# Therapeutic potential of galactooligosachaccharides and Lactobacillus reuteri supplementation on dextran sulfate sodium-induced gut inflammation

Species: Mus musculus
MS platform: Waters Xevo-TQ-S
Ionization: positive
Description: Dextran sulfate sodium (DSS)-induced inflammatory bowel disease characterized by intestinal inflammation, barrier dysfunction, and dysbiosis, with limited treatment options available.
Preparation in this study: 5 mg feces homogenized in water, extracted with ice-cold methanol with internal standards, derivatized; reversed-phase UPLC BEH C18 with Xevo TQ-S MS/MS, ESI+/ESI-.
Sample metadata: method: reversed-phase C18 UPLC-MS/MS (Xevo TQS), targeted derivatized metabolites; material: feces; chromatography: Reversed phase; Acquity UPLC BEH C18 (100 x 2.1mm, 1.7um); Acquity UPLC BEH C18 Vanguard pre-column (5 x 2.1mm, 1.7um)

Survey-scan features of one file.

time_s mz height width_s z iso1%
265 367.200 1.7e4 3 - -
266 489.200 4.6e3 1 - -
267 407.000 8.1e3 1 - -
267 131.900 1.2e4 4 - -
269 296.000 1.5e4 2 - -
269 290.000 1.5e4 2 - -
271 367.200 1.7e3 1 - -
271 296.000 1.2e4 2 - -
271 489.200 3.7e3 1 - -
273 131.900 1.5e4 2 - -
273 367.200 1.6e4 1 - -
273 407.000 6.6e5 2 - -
274 518.200 4.2e3 1 - -
276 290.000 2.5e5 3 - -
276 367.200 1.6e4 1 - -
278 131.900 7.7e3 3 - -
279 267.000 5.6e4 2 - -
280 489.200 2.4e5 6 - -
281 296.000 3.8e4 4 - -
282 267.000 5.3e4 2 - -
283 367.200 7.4e3 3 - -
285 290.000 2.1e5 4 - -
288 267.000 4.3e4 2 - -
288 407.000 8.4e3 8 - -
288 296.000 1.2e4 4 - -
289 518.200 1.9e4 4 - -
291 367.200 6.9e3 7 - -
292 131.900 6.7e3 2 - -
